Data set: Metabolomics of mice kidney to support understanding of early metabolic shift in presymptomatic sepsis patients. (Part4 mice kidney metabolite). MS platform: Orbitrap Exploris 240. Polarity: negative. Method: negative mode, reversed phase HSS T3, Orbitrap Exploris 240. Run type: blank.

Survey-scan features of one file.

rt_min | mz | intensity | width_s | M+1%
11.09 | 462.878 | 6.6e4 | 43 | -
11.09 | 369.877 | 3.7e4 | 16 | -
11.09 | 334.907 | 3.2e4 | 22 | -
11.09 | 122.905 | 2.9e4 | 6 | -
11.09 | 494.816 | 2.9e4 | 11 | -
11.09 | 186.114 | 2.6e4 | 4 | -
11.09 | 218.861 | 2.6e4 | 11 | -
11.09 | 319.890 | 2.6e4 | 22 | -
11.09 | 215.882 | 2.5e4 | 6 | -
11.09 | 402.163 | 2.5e4 | 3 | -
11.11 | 187.889 | 3.0e4 | 16 | -
11.12 | 98.907 | 3.6e4 | 30 | -
11.12 | 478.777 | 3.5e4 | 10 | -
11.12 | 294.880 | 3.4e4 | 22 | -
11.12 | 263.866 | 3.4e4 | 28 | -
11.13 | 885.550 | 4.8e4 | 53 | -
11.13 | 588.898 | 2.7e4 | 9 | -
11.13 | 305.860 | 2.5e4 | 4 | -
11.14 | 236.879 | 2.7e4 | 7 | -
11.14 | 157.968 | 2.7e4 | 12 | -
11.14 | 216.870 | 2.4e4 | 3 | -
11.14 | 173.963 | 2.2e4 | 4 | -
11.15 | 128.950 | 3.4e4 | 11 | -
11.15 | 141.936 | 3.1e4 | 6 | -
11.15 | 336.879 | 2.7e4 | 8 | -
11.15 | 455.786 | 2.6e4 | 4 | -
11.16 | 157.863 | 3.9e4 | 68 | -
11.16 | 182.902 | 3.4e4 | 14 | -
11.17 | 130.984 | 3.8e4 | 11 | -
11.17 | 205.014 | 2.9e4 | 4 | -
11.17 | 630.764 | 2.8e4 | 10 | -
11.18 | 203.074 | 3.3e4 | 24 | -
11.18 | 195.874 | 3.1e4 | 13 | -
11.18 | 155.866 | 2.6e4 | 9 | -
11.19 | 463.891 | 3.3e4 | 9 | -
11.19 | 650.868 | 2.9e4 | 7 | -
11.19 | 248.922 | 2.8e4 | 10 | -
11.20 | 175.962 | 6.3e4 | 44 | -
11.20 | 417.848 | 3.7e4 | 5 | -
11.20 | 464.880 | 3.6e4 | 8 | -
